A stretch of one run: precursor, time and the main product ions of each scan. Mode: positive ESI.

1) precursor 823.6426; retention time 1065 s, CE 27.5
74.882 ... 125
76.902 ... 120
91.947 ... 209
91.952 ... 609
130.063 ... 117
132.849 ... 113
254.876 ... 136
432.316 ... 139
736.445 ... 136
823.644 ... 999

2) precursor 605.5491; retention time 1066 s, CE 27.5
78.105 ... 88
91.949 ... 186
91.954 ... 146
93.037 ... 109
145.814 ... 94
232.780 ... 86
373.131 ... 95
402.196 ... 121
434.436 ... 96
605.545 ... 999

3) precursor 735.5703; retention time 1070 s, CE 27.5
91.950 ... 284
94.075 ... 90
349.214 ... 274
367.226 ... 999
735.572 ... 810

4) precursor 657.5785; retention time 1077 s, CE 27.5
79.918 ... 257
91.953 ... 718
97.070 ... 248
167.165 ... 281
472.892 ... 301
572.283 ... 288
657.579 ... 999

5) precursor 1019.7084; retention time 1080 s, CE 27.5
75.900 ... 199
91.950 ... 999
93.070 ... 262
112.056 ... 200
185.816 ... 203
226.954 ... 290
691.469 ... 757
717.482 ... 477
1019.707 ... 753

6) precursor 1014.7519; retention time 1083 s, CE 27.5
81.070 ... 379
91.055 ... 909
91.950 ... 999
93.070 ... 499
95.086 ... 442
234.880 ... 370
306.280 ... 519
677.182 ... 357
881.110 ... 354
1011.561 ... 348

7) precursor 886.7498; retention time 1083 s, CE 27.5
67.977 ... 266
73.068 ... 271
83.018 ... 318
86.088 ... 324
91.950 ... 999
91.955 ... 337
109.111 ... 329
172.024 ... 349
184.075 ... 469
227.941 ... 341
288.746 ... 412
559.842 ... 343
583.096 ... 330

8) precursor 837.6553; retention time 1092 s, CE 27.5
91.952 ... 227
182.117 ... 172
307.734 ... 175
318.231 ... 169
560.948 ... 174
654.620 ... 362
837.660 ... 999

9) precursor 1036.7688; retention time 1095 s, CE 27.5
91.949 ... 999
120.967 ... 745
208.254 ... 403
232.858 ... 321
657.522 ... 499
683.805 ... 360
735.558 ... 372
755.498 ... 504

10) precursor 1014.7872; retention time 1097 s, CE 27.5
83.086 ... 59
91.953 ... 213
97.065 ... 52
243.992 ... 64
279.897 ... 65
282.280 ... 999
310.311 ... 424
685.914 ... 61
870.171 ... 70
909.911 ... 60

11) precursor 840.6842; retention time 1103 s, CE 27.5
63.894 ... 205
91.951 ... 999
91.956 ... 299
96.076 ... 214
124.103 ... 244
134.085 ... 235
134.167 ... 221
149.852 ... 247
197.081 ... 259
228.115 ... 241
393.702 ... 244
471.252 ... 258
713.469 ... 287

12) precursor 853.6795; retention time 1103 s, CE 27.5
91.948 ... 937
91.953 ... 999
293.236 ... 449
551.590 ... 500

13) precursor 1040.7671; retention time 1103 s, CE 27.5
79.054 ... 699
81.070 ... 365
91.054 ... 788
91.948 ... 500
91.953 ... 715
93.070 ... 548
95.086 ... 443
105.070 ... 379
107.086 ... 424
117.070 ... 773
119.086 ... 591
121.102 ... 400
129.070 ... 286
131.086 ... 664
133.101 ... 332
135.117 ... 307
145.102 ... 421
157.102 ... 330
184.074 ... 308
201.164 ... 289
308.296 ... 999
543.366 ... 290
695.501 ... 487
708.727 ... 305

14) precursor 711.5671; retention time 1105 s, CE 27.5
91.949 ... 446
214.211 ... 270
296.054 ... 324
325.216 ... 483
343.227 ... 999
428.803 ... 351
436.998 ... 300
711.574 ... 875

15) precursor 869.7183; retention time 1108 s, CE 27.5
91.949 ... 958
134.027 ... 202
280.796 ... 223
719.376 ... 303
869.707 ... 999

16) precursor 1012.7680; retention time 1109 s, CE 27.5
91.950 ... 738
120.967 ... 669
203.769 ... 207
276.059 ... 238
282.279 ... 256
351.842 ... 257
402.238 ... 999
463.222 ... 270
633.527 ... 514

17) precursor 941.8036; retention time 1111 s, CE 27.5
67.055 ... 36
79.055 ... 40
81.070 ... 46
86.097 ... 48
91.054 ... 41
91.949 ... 143
91.956 ... 54
93.070 ... 67
95.086 ... 45
105.070 ... 45
109.101 ... 42
119.086 ... 31
121.102 ... 39
141.909 ... 37
184.074 ... 999
223.056 ... 32
515.257 ... 34
828.993 ... 37
893.421 ... 34

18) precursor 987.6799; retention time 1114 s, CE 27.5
91.949 ... 999
91.954 ... 795
136.044 ... 386
376.330 ... 408

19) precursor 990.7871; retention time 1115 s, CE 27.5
91.054 ... 44
91.954 ... 51
282.280 ... 999
310.311 ... 186
478.677 ... 55
555.195 ... 51

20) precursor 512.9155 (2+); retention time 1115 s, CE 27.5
76.052 ... 281
91.952 ... 999
95.402 ... 302
101.897 ... 324
200.809 ... 289
360.343 ... 338
427.487 ... 341
635.841 ... 325

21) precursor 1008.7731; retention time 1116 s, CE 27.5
82.991 ... 178
91.950 ... 999
113.848 ... 181
248.840 ... 193
298.351 ... 167
329.020 ... 181
644.799 ... 190
712.029 ... 178

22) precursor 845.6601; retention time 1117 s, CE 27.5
65.028 ... 174
67.093 ... 206
91.949 ... 999
91.956 ... 390
98.136 ... 208
154.085 ... 213
184.074 ... 561
196.013 ... 228
343.848 ... 220
348.269 ... 216
484.788 ... 300
494.243 ... 273
668.528 ... 225
845.659 ... 681

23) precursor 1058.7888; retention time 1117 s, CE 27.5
84.918 ... 345
91.949 ... 999
91.955 ... 680
310.313 ... 459
476.469 ... 358
515.147 ... 365
608.199 ... 394
754.198 ... 344
991.923 ... 370

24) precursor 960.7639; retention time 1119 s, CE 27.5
73.917 ... 409
81.070 ... 520
91.949 ... 999
91.954 ... 763
119.086 ... 494
257.094 ... 416
468.433 ... 441
647.505 ... 610

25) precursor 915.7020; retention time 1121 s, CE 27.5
68.905 ... 101
90.053 ... 114
91.950 ... 498
109.101 ... 156
317.209 ... 999
681.453 ... 121
915.710 ... 826

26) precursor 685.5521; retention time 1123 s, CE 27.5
81.112 ... 133
91.952 ... 570
116.072 ... 172
162.121 ... 139
191.883 ... 160
198.113 ... 154
237.249 ... 159
317.210 ... 999
357.903 ... 151
484.525 ... 185
559.325 ... 173

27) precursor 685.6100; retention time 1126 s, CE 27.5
91.949 ... 875
91.955 ... 480
317.209 ... 999
507.241 ... 357
516.348 ... 368

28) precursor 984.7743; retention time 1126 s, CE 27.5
80.062 ... 374
88.925 ... 308
91.948 ... 999
91.954 ... 736
117.019 ... 324
208.254 ... 359
353.225 ... 367
817.611 ... 447
940.286 ... 426
957.526 ... 433

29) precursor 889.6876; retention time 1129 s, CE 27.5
91.951 ... 999
289.177 ... 937
322.736 ... 174
592.321 ... 243
609.452 ... 257
889.684 ... 579

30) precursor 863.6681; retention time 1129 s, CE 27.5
91.951 ... 999
119.096 ... 226
239.788 ... 243
289.178 ... 816
376.789 ... 228
418.515 ... 275
503.003 ... 237
532.344 ... 257
616.480 ... 251
770.145 ... 254
863.669 ... 690

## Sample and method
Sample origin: Mus musculus
MS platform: Thermo Q Exactive Orbitrap
Study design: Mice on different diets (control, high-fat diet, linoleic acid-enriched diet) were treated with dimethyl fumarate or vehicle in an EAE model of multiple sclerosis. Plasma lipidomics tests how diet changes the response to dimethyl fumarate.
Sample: medium: control diet; treatment: dimethyl fumarate; material: blood plasma; diet: ctrl; chromatography: Reversed phase; Thermo Acclaim C30 (150 x 2.1mm,3um)
Study: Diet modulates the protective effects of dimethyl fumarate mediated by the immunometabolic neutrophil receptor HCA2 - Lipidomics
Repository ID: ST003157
